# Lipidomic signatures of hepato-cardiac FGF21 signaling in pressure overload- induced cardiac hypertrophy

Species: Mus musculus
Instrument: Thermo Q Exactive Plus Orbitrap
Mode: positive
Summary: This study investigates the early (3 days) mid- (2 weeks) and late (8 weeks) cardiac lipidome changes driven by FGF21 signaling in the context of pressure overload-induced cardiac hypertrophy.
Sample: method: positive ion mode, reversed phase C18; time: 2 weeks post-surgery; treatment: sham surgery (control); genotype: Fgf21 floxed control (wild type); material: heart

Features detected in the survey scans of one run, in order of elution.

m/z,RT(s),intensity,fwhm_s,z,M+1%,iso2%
195.1226,741,1.6e5,7,-,-,-
800.5569,743,1.7e5,17,1,48,-
778.5754,743,9.4e5,17,1,52,12
169.1697,745,1.5e6,256,-,-,-
212.2119,745,3.3e5,287,1,13,-
240.2430,745,3.3e5,188,1,15,-
210.1962,745,3.1e5,168,-,-,-
184.1806,745,2.6e5,256,-,-,-
173.2011,745,2.5e5,188,-,-,-
187.1803,745,6.8e4,59,-,-,-
171.1853,746,1.3e6,218,1,12,-
186.1963,746,7.6e4,193,-,-,-
185.1647,746,6.8e4,101,-,-,-
641.5120,746,1.6e6,10,1,39,9
657.4857,746,3.9e5,11,1,44,-
664.5876,746,2.6e5,11,1,45,-
678.6032,746,1.4e5,11,1,54,-
792.5905,746,1.3e5,19,-,-,-
195.1226,747,1.4e5,11,-,-,-
720.6501,747,1.2e5,10,1,38,-
339.2888,747,1.1e5,13,-,-,-
601.5193,747,8.5e4,12,-,-,-
651.6401,749,1.2e5,11,1,53,-
337.2730,749,1.1e5,13,-,-,-
614.5485,749,9.3e5,10,1,42,9
650.6197,749,6.3e5,11,1,39,10
679.6714,749,3.6e5,10,1,47,-
693.6870,749,3.0e5,11,1,46,-
756.6353,749,2.3e5,11,1,46,-
778.6164,749,2.1e5,11,1,50,-
619.5298,749,8.1e4,10,-,-,-
630.5222,749,8.1e4,9,-,-,-
636.6039,750,4.8e5,10,1,41,12
795.6354,750,2.2e5,18,1,49,-
761.6539,753,6.1e5,17,1,48,12
754.5752,753,3.8e5,16,1,52,12
284.2062,753,8.2e4,109,-,-,-
808.5860,754,3.5e5,16,1,52,-
783.6357,754,9.1e4,17,-,-,-
605.5507,758,9.1e4,16,-,-,-
833.6741,758,7.1e4,17,1,58,-
768.5520,759,9.4e5,17,1,43,10
790.5340,759,2.9e5,17,1,45,-
195.1226,759,1.3e5,6,-,-,-
660.5569,760,9.7e4,12,1,41,-
846.6368,762,9.8e4,32,1,53,-
774.5915,763,8.0e4,16,-,-,-
700.5639,766,7.7e4,19,-,-,-
211.1934,766,1.9e5,71,-,-,-
195.1226,768,1.4e5,119,-,-,-
1359.8496,768,7.7e4,14,1,79,-
614.5482,776,8.1e4,8,-,-,-
663.5756,777,6.6e4,8,-,-,-
592.5665,778,3.8e5,10,1,43,-
574.5557,778,2.2e5,9,1,40,-
818.5673,778,2.1e5,14,1,48,-
1333.8329,778,1.2e5,9,1,81,-
912.7434,778,1.1e5,9,1,78,-
833.6052,778,7.7e4,10,-,-,-
650.6197,778,6.9e4,8,-,-,-
796.5853,778,1.3e6,13,1,45,12
856.6809,778,4.0e5,11,1,62,20
869.6764,778,2.4e5,10,1,56,-
855.6606,778,1.4e5,10,1,72,-
1311.8510,778,7.7e4,9,1,77,-
793.6126,779,2.4e5,11,1,59,-
898.7280,779,1.6e5,12,1,73,-
880.6122,779,1.1e5,12,1,43,-
870.6966,780,1.9e5,11,1,70,-
822.6008,781,2.7e5,14,1,58,-
792.5902,781,1.9e5,36,1,47,-
644.5976,781,1.1e5,6,-,-,-
420.2588,781,9.5e4,94,-,-,-
831.6944,782,1.2e6,10,1,51,14
876.6471,782,2.7e5,16,1,61,-
460.2687,782,1.6e5,101,1,38,-
696.6498,782,1.4e5,17,1,41,-
818.2364,782,9.3e4,5,-,-,-
813.6842,783,4.0e5,12,1,55,-
354.2844,783,3.2e5,188,-,-,-
794.5673,783,2.6e5,11,1,55,-
853.6761,783,1.4e5,10,1,51,-
805.6790,784,7.8e5,9,1,53,12
416.3730,784,1.2e5,90,-,-,-
863.6343,784,9.3e4,27,-,-,-
853.6512,784,7.9e4,25,-,-,-
432.2377,784,7.2e4,60,-,-,-
827.6603,784,7.0e4,6,-,-,-
380.3364,784,6.8e4,180,-,-,-
610.6244,786,3.6e5,25,1,43,-
748.5122,786,1.6e5,10,-,-,-
1209.7318,786,1.3e5,12,-,-,-
556.4421,786,1.2e5,106,-,-,-
756.5909,786,1.1e5,8,-,-,-
562.4031,786,1.0e5,22,-,-,-
1169.7391,786,7.3e4,8,-,-,-
432.2590,786,7.1e4,88,-,-,-
529.4138,786,6.7e4,22,-,-,-
746.6061,787,6.9e5,15,1,48,-
662.5719,787,5.6e5,7,1,42,-
844.6441,787,4.7e5,5,-,-,-
798.6014,787,4.7e5,10,1,48,19
599.5032,787,3.4e5,16,1,34,-
872.6777,787,3.1e5,7,1,67,-
623.6197,787,2.8e5,23,1,39,-
526.4311,787,2.2e5,36,-,-,-
1204.7768,787,2.0e5,14,1,71,-
1187.7495,787,1.9e5,12,1,58,-
614.4839,787,1.5e5,26,-,-,-
512.4155,787,1.5e5,52,-,-,-
540.4470,787,1.4e5,23,-,-,-
374.3413,787,1.3e5,108,-,-,-
590.4261,787,1.0e5,23,-,-,-
636.5564,787,1.0e5,22,-,-,-
720.5907,787,9.8e4,30,-,-,-
422.2745,787,9.4e4,85,-,-,-
820.5832,787,9.0e4,10,-,-,-
337.2728,787,8.9e4,16,-,-,-
573.4396,787,8.4e4,12,-,-,-
600.4679,787,8.2e4,39,-,-,-
658.5103,787,8.1e4,22,-,-,-
422.3835,787,7.7e4,31,-,-,-
181.1221,787,7.1e4,257,-,-,-
565.5665,790,1.5e6,16,1,33,6
848.6520,790,1.0e6,10,1,57,-
874.6676,790,9.4e5,10,1,49,16
762.6018,790,9.1e5,26,1,42,-
785.6531,790,5.5e5,18,-,-,-
742.5746,790,4.5e5,8,-,-,-
482.4047,790,2.8e5,20,1,28,-
811.6681,790,2.2e5,18,-,-,-
570.4574,790,2.1e5,23,1,26,-
424.3629,790,1.9e5,120,-,-,-
468.3891,790,1.7e5,22,-,-,-
584.4731,790,1.4e5,16,-,-,-
284.3307,790,1.1e5,106,-,-,-
503.3196,790,8.7e4,26,-,-,-
244.1904,790,8.3e4,101,-,-,-
506.3323,790,7.6e4,35,-,-,-
825.6544,790,7.1e4,8,-,-,-
394.2795,790,7.0e4,88,-,-,-
806.5698,792,1.4e6,32,1,57,14
826.5712,792,1.3e6,10,1,52,-
772.6218,792,1.2e6,8,1,44,-
666.6871,792,1.1e6,12,1,42,10
810.6001,792,9.5e5,24,1,50,25
759.6380,792,9.1e5,23,1,46,-
786.6013,792,8.7e5,25,1,50,-
864.6470,792,8.0e5,8,1,54,-
758.5698,792,4.7e5,33,1,46,-
825.6833,792,4.0e5,8,1,56,-
860.6844,792,3.4e5,8,-,-,-
782.5699,792,3.0e5,31,1,62,-
438.3784,792,2.7e5,29,-,-,-
790.5748,792,2.5e5,21,1,35,-
846.6688,792,2.4e5,8,-,-,-
818.6410,792,2.1e5,16,-,-,-
596.5972,792,1.8e5,31,-,-,-
784.5861,792,1.8e5,25,1,42,-
756.6275,792,1.3e5,14,-,-,-
794.6056,792,1.3e5,12,-,-,-
318.3151,792,1.2e5,111,-,-,-
408.3678,792,1.1e5,31,-,-,-
459.4748,792,1.0e5,33,-,-,-
831.5726,792,9.9e4,28,-,-,-
326.3776,792,8.7e4,21,-,-,-
520.3475,792,7.7e4,27,-,-,-
628.4995,792,7.2e4,13,-,-,-
488.3578,792,7.0e4,18,-,-,-
840.6473,794,1.3e6,17,1,59,16
821.6500,794,5.9e5,11,1,37,-
866.6632,794,3.9e5,23,-,-,-
824.6142,794,2.4e5,21,-,-,-
822.6356,794,1.8e5,10,-,-,-
452.3941,794,1.7e5,30,-,-,-
496.4203,794,1.6e5,33,-,-,-
394.3522,794,1.4e5,26,-,-,-
466.4099,794,7.2e4,19,-,-,-
612.5927,796,1.1e6,8,1,38,-
568.5662,796,2.0e5,15,-,-,-
430.3886,796,1.7e5,25,-,-,-
852.6478,796,1.7e5,27,-,-,-
436.3416,796,1.0e5,28,-,-,-
836.5432,796,1.0e5,42,-,-,-
372.3466,796,9.3e4,52,-,-,-
400.3780,796,7.4e4,25,-,-,-
368.4245,798,7.5e5,111,1,26,-
734.5699,798,5.2e5,23,1,42,-
792.5538,798,3.1e5,25,1,50,-
487.5063,798,1.6e5,31,-,-,-
450.3573,798,1.5e5,23,-,-,-
492.4043,798,1.5e5,25,-,-,-
770.6040,798,1.4e5,7,-,-,-
744.5908,798,1.2e5,44,-,-,-
239.2245,798,1.2e5,71,-,-,-
878.6634,798,1.0e5,12,-,-,-
402.2482,798,8.5e4,90,-,-,-
330.2634,798,8.0e4,210,-,-,-
472.4357,798,7.5e4,26,-,-,-
502.3367,798,7.4e4,27,-,-,-
227.2060,798,7.3e4,79,-,-,-
807.6096,799,1.5e6,11,-,-,-
770.6513,799,3.2e5,9,-,-,-
829.5918,799,1.7e5,7,-,-,-
256.2631,799,6.9e4,45,-,-,-
760.5859,801,1.3e6,19,1,47,-
391.2835,801,4.4e5,28,1,25,-
822.6011,801,4.3e5,5,-,-,-
487.3925,801,1.1e5,22,-,-,-
396.4558,801,1.0e5,29,-,-,-
796.6197,801,9.3e4,6,-,-,-
667.6429,801,9.1e4,25,-,-,-
610.5770,801,7.0e4,40,-,-,-
916.6784,802,1.5e6,6,1,59,-
828.6471,802,1.2e6,15,1,51,13
824.6519,802,7.9e5,7,1,46,-
775.6687,802,6.7e5,7,-,-,-
850.6685,802,5.7e5,7,1,62,-
778.5903,802,4.1e5,55,1,54,-
371.3149,802,3.7e5,27,1,23,-
338.3410,802,3.6e5,34,1,27,-
478.3888,802,2.7e5,22,1,32,-
876.6842,802,2.4e5,8,1,65,-
854.6633,802,2.4e5,7,1,55,-
798.6377,802,1.4e5,11,-,-,-
458.4200,802,1.0e5,23,-,-,-
384.2740,802,8.8e4,46,-,-,-
832.5839,802,8.6e4,32,-,-,-
356.2427,802,7.7e4,95,-,-,-
718.6108,804,7.9e5,11,1,42,-
871.7364,804,7.7e5,6,-,-,-
514.5343,804,7.1e5,32,1,40,-
830.5687,804,1.8e5,34,-,-,-
832.6208,804,1.3e5,9,-,-,-
543.5690,804,9.5e4,29,-,-,-
612.5555,807,1.4e6,11,-,-,-
845.7207,807,1.1e6,6,1,48,-
313.2731,807,1.9e5,16,-,-,-
744.6267,807,1.8e5,12,-,-,-
826.6273,807,1.6e5,10,-,-,-
634.4523,807,8.6e4,38,-,-,-
800.6516,808,1.3e6,9,1,49,13
732.5903,808,1.1e6,7,1,47,-
341.3042,808,9.8e5,7,-,-,-
819.6926,808,6.8e5,7,1,48,-
1363.9242,808,6.4e5,7,-,-,-
848.6840,808,4.5e5,9,-,-,-
604.6024,808,3.3e5,10,1,41,-
826.6658,808,3.2e5,11,1,75,-
630.6180,808,1.4e5,12,-,-,-
898.7282,808,1.3e5,16,-,-,-
1206.7909,808,1.0e5,7,-,-,-
874.6998,810,1.4e6,7,1,55,14
688.5873,810,1.3e6,10,-,-,-
424.4870,810,8.7e5,37,1,30,-
839.6985,810,3.7e5,6,1,52,-
339.2886,810,3.4e5,9,-,-,-
542.5657,810,2.5e5,36,-,-,-
764.6403,810,1.7e5,7,-,-,-
601.5189,810,1.2e5,18,-,-,-
900.7152,810,1.1e5,6,-,-,-
860.6832,810,1.1e5,7,-,-,-
838.6288,812,6.7e5,12,1,53,-
808.6223,812,5.0e5,6,-,-,-
778.5726,812,2.5e5,6,-,-,-
818.6052,812,2.0e5,9,-,-,-
570.5969,812,7.2e4,24,-,-,-
362.2682,812,6.6e4,12,-,-,-
848.6153,813,6.9e5,6,-,-,-
892.6781,815,3.9e5,10,1,67,-
846.6211,815,1.9e5,14,1,51,-
790.5760,815,9.3e4,16,-,-,-
185.9832,815,7.2e4,10,-,-,-
684.2030,815,6.7e4,36,-,-,-
758.6061,816,1.3e6,7,1,41,-
171.1854,816,9.1e5,79,-,-,-
643.5273,816,7.2e5,5,-,-,-
866.6631,816,4.2e5,8,1,57,-
337.2729,816,3.2e5,6,-,-,-
798.6824,816,1.1e5,9,-,-,-
762.6367,816,8.2e4,7,-,-,-
182.1903,816,8.1e4,88,-,-,-
155.1065,816,7.2e4,73,-,-,-
237.1481,816,6.6e4,32,-,-,-
796.5827,818,7.2e5,8,1,46,-
800.6171,818,7.2e5,8,-,-,-
806.6484,818,6.2e5,8,-,-,-
746.6088,818,4.5e5,6,-,-,-
638.6086,818,2.2e5,31,-,-,-
756.6356,818,1.8e5,11,1,50,-
728.5965,818,1.4e5,11,-,-,-
714.5884,818,8.8e4,42,-,-,-
642.5801,820,1.6e6,6,-,-,-
816.7034,820,1.3e6,7,-,-,-
664.6354,820,9.5e5,6,-,-,-
868.6788,820,9.4e5,8,1,56,14
850.6319,820,4.5e5,7,1,64,-
698.2551,820,1.8e5,8,-,-,-
732.6267,820,1.0e5,12,-,-,-
352.2325,820,8.5e4,72,-,-,-
298.3464,820,7.3e4,66,-,-,-
372.2376,820,7.2e4,25,-,-,-
790.6889,822,1.4e6,6,1,25,-
824.6167,822,8.3e5,5,1,51,-
709.5152,822,5.6e5,38,-,-,-
811.6677,822,2.6e5,5,-,-,-
694.4961,822,2.0e5,30,-,-,-
327.0078,822,6.7e4,28,-,-,-
909.7078,824,6.1e5,7,-,-,-
904.6789,824,3.0e5,7,1,53,-
849.6811,824,1.4e5,5,-,-,-
666.4643,824,8.1e4,28,-,-,-
664.5880,825,1.3e6,4,-,-,-
668.6189,825,8.5e4,49,-,-,-
227.1751,825,8.0e4,90,-,-,-
396.4562,825,7.4e4,57,-,-,-
833.7100,826,9.0e5,6,1,56,-
184.0732,826,8.2e5,7,-,-,-
721.5072,826,4.7e5,28,1,48,-
859.7382,826,3.3e5,5,-,-,-
596.6092,826,2.2e5,62,-,-,-
826.6305,826,2.0e5,7,1,50,-
283.1747,826,1.3e5,314,-,-,-
840.6447,826,1.2e5,7,-,-,-
902.6997,826,1.1e5,6,-,-,-
512.5037,826,1.1e5,50,-,-,-
176.1392,826,1.0e5,154,-,-,-
474.2683,826,6.6e4,57,-,-,-
830.6630,828,1.0e6,8,1,54,12
638.6561,828,7.0e5,63,1,41,-
804.6487,828,5.1e5,9,1,46,-
651.6514,828,2.8e5,7,-,-,-
858.6375,828,2.0e5,5,-,-,-
707.4913,828,1.9e5,38,1,46,-
589.5670,828,1.4e5,46,-,-,-
348.3256,828,1.0e5,112,-,-,-
894.6954,828,1.0e5,7,-,-,-
881.6242,828,8.4e4,8,-,-,-
852.6452,828,7.4e4,15,-,-,-
680.7032,829,1.1e6,9,1,42,10
593.5983,829,9.1e5,9,1,41,8
694.7190,829,5.5e5,9,1,51,-
832.6215,829,5.3e5,5,1,56,-
596.5975,829,4.3e5,6,-,-,-
808.6216,829,3.7e5,5,1,53,-
908.6441,829,1.5e5,11,1,58,-
522.5971,829,9.6e4,54,-,-,-
876.6847,829,8.9e4,4,-,-,-
862.6317,830,2.4e5,4,1,46,-
666.6400,831,6.5e5,5,1,47,-
708.5119,831,1.1e6,38,-,-,-
710.5184,831,1.4e5,62,-,-,-
778.5541,831,1.4e5,40,-,-,-
742.6201,831,1.0e5,48,-,-,-
793.6128,831,6.8e4,7,-,-,-
695.4994,832,1.1e5,41,-,-,-
880.6795,832,8.0e4,4,-,-,-
768.6717,832,7.0e4,4,-,-,-
722.5275,833,1.4e6,38,1,48,-
695.7033,833,9.0e5,4,-,-,-
630.5801,833,8.7e5,4,-,-,-
709.7188,833,8.4e5,4,-,-,-
652.6361,833,4.3e5,4,-,-,-
538.5389,833,2.4e5,62,-,-,-
740.6407,833,1.4e5,8,-,-,-
732.5910,835,1.2e6,5,1,45,-
640.6246,835,9.9e5,6,1,41,8
596.5983,835,6.4e5,5,1,43,-
754.5731,835,2.2e5,8,-,-,-
662.6061,835,1.1e5,4,-,-,-
779.5576,835,8.7e4,23,-,-,-
252.2279,835,7.2e4,10,-,-,-
798.6826,836,1.1e6,4,1,49,-
758.6066,836,1.1e6,8,1,48,11
832.2410,836,9.1e5,4,1,73,51
776.6531,836,6.5e5,11,1,52,11
820.6642,836,4.6e5,7,-,-,-
766.6556,836,2.1e5,4,1,51,-
780.5880,836,1.9e5,8,1,52,-
834.6366,836,1.0e5,4,-,-,-
794.6885,836,7.2e4,4,-,-,-
802.6701,837,5.1e5,11,1,48,13
736.5432,837,4.3e5,61,1,50,-
502.4113,837,7.8e4,10,-,-,-
195.1491,837,7.1e4,52,-,-,-
238.2123,837,6.6e4,10,-,-,-
624.6404,838,1.2e6,66,1,41,8
721.7184,838,1.1e6,5,1,48,-
735.7342,838,8.5e5,5,-,-,-
656.5946,838,8.3e5,7,-,-,-
692.6666,838,8.1e5,7,1,42,-
537.5355,838,6.6e5,62,-,-,-
680.4805,838,5.0e5,59,1,44,13
856.6787,838,4.4e5,7,1,57,-
693.6872,838,4.2e5,6,-,-,-
838.6322,838,2.8e5,5,-,-,-
792.6718,838,1.4e5,6,-,-,-
690.6874,838,8.6e4,37,-,-,-
584.4737,838,8.1e4,73,-,-,-
918.6942,840,5.6e5,9,1,55,18
